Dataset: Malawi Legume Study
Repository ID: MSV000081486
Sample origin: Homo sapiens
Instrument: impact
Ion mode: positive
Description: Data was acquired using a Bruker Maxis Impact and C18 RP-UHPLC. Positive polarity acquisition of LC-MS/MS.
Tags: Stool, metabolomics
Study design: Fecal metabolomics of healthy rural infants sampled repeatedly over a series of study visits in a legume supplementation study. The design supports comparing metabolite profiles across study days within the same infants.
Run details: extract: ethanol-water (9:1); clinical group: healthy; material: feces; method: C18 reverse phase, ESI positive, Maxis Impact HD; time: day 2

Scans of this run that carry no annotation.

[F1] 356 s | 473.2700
79.057 (109), 85.027 (210), 120.966 (131), 122.027 (76), 131.089 (103), 135.120 (76), 145.073 (128), 145.110 (79), 162.999 (88), 195.002 (94), 228.976 (149), 270.953 (94), 301.833 (76), 308.941 (134), 313.276 (228), 314.247 (85), 360.047 (82), 363.964 (112), 415.225 (197), 433.234 (999), 434.239 (137), 449.209 (109), 470.277 (97), 470.326 (137), 470.371 (100), 471.141 (112), 471.332 (282), 473.272 (167)

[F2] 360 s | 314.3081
83.077 (50), 85.097 (74), 90.965 (71), 137.138 (154), 149.059 (474), 152.155 (80), 175.145 (113), 177.933 (62), 185.938 (83), 189.113 (86), 203.054 (89), 223.089 (80), 240.913 (62), 266.014 (59), 268.305 (53), 279.154 (68), 280.303 (62), 284.293 (169), 285.294 (92), 296.302 (113), 297.291 (62), 298.293 (77), 300.091 (53), 301.150 (62), 312.214 (77), 314.309 (999)

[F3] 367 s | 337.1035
97.064 (39), 154.038 (47), 171.047 (42), 183.995 (51), 186.106 (42), 213.110 (40), 215.100 (51), 221.036 (46), 255.092 (39), 259.160 (39), 275.150 (237), 277.175 (40), 289.065 (70), 293.131 (39), 309.149 (51), 309.324 (37), 311.140 (58), 314.145 (98), 315.152 (60), 315.275 (37), 316.133 (61), 319.216 (49), 320.301 (42), 322.116 (61), 332.148 (51), 332.947 (44), 335.149 (42), 337.105 (999)

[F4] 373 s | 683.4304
99.081 (60), 136.918 (45), 183.040 (55), 189.073 (63), 196.084 (80), 199.041 (53), 214.014 (53), 219.967 (58), 258.991 (65), 292.235 (48), 344.229 (50), 391.212 (75), 437.216 (90), 460.273 (45), 491.506 (63), 493.171 (58), 523.027 (48), 528.991 (75), 538.532 (100), 561.113 (55), 570.026 (70), 585.995 (68), 596.277 (48), 607.703 (58), 609.109 (65), 628.931 (83), 651.077 (50), 683.433 (999)

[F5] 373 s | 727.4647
89.058 (59), 133.087 (57), 176.900 (64), 184.072 (54), 276.988 (71), 278.163 (66), 282.091 (52), 290.053 (52), 305.143 (90), 353.196 (57), 358.870 (62), 362.133 (64), 362.382 (52), 372.077 (59), 378.098 (62), 391.188 (54), 435.226 (69), 466.993 (69), 472.124 (54), 518.695 (64), 542.235 (52), 617.239 (102), 622.805 (57), 641.352 (62), 655.356 (57), 664.944 (64), 698.178 (52), 727.465 (999)

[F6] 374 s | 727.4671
89.052 (22), 139.081 (23), 151.112 (25), 173.096 (39), 184.079 (34), 184.109 (26), 195.060 (22), 317.941 (22), 331.175 (23), 361.861 (43), 401.221 (23), 409.137 (25), 445.055 (34), 481.198 (21), 508.241 (27), 523.167 (22), 532.454 (34), 573.016 (22), 590.801 (39), 598.095 (25), 600.171 (23), 641.342 (66), 650.678 (30), 702.041 (35), 703.424 (34), 711.736 (32), 717.184 (42), 727.458 (999)

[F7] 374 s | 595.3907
154.896 (410), 157.997 (384), 167.044 (307), 183.101 (295), 195.918 (282), 223.060 (384), 230.981 (333), 301.134 (512), 321.220 (333), 339.106 (525), 344.160 (346), 345.180 (333), 462.946 (346), 468.254 (384), 488.795 (435), 492.231 (320), 494.107 (474), 498.027 (320), 509.267 (999), 510.020 (474), 510.741 (295), 518.332 (333), 574.830 (461), 575.643 (307), 577.231 (307), 591.631 (346), 592.289 (448), 593.309 (525)

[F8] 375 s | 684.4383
124.080 (50), 142.061 (52), 149.132 (54), 169.132 (48), 183.100 (48), 186.092 (50), 199.096 (50), 225.039 (57), 286.012 (50), 305.928 (63), 339.047 (45), 348.960 (52), 357.297 (52), 400.237 (61), 423.196 (50), 478.997 (63), 498.209 (57), 545.056 (52), 548.551 (57), 553.978 (63), 597.330 (109), 599.337 (50), 613.229 (48), 613.345 (77), 641.538 (54), 643.966 (68), 665.311 (63), 684.440 (999)

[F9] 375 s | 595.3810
127.038 (31), 168.077 (45), 200.106 (33), 232.992 (33), 239.024 (33), 261.122 (39), 302.184 (34), 302.214 (36), 304.174 (40), 305.007 (39), 313.208 (34), 341.325 (53), 365.039 (32), 393.239 (30), 399.478 (32), 417.127 (30), 469.024 (30), 474.967 (30), 479.586 (36), 489.059 (31), 495.284 (31), 509.288 (90), 526.291 (36), 564.318 (32), 571.638 (31), 577.040 (31), 593.351 (30), 595.385 (999)

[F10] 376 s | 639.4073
101.094 (13), 163.151 (16), 177.114 (17), 186.085 (21), 227.121 (16), 230.123 (15), 303.139 (15), 314.163 (22), 327.170 (13), 347.160 (18), 354.081 (17), 394.748 (14), 399.075 (15), 477.429 (13), 495.438 (17), 499.807 (16), 504.788 (13), 518.326 (19), 553.307 (44), 564.458 (14), 575.177 (14), 577.264 (14), 580.872 (14), 585.956 (14), 599.029 (23), 636.367 (21), 637.390 (14), 639.410 (999)

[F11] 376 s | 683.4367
102.094 (55), 172.948 (42), 193.109 (41), 214.114 (39), 228.983 (41), 230.111 (37), 243.289 (42), 332.917 (42), 344.981 (48), 408.918 (41), 417.017 (64), 435.221 (41), 470.996 (39), 509.487 (57), 515.224 (42), 535.152 (55), 547.085 (41), 563.104 (41), 591.079 (39), 592.277 (46), 594.885 (46), 598.339 (39), 611.375 (44), 626.536 (51), 644.119 (41), 666.521 (41), 680.474 (41), 683.432 (999)

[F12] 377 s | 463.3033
78.954 (27), 114.920 (35), 146.000 (41), 183.031 (31), 190.962 (55), 198.057 (45), 212.951 (31), 228.908 (47), 253.252 (32), 289.179 (52), 292.300 (71), 293.304 (83), 294.274 (30), 319.171 (31), 326.292 (41), 328.816 (30), 342.691 (54), 366.140 (34), 377.190 (32), 383.286 (42), 406.248 (31), 420.327 (35), 439.036 (35), 446.297 (38), 446.323 (31), 446.415 (30), 461.343 (30), 463.303 (999)
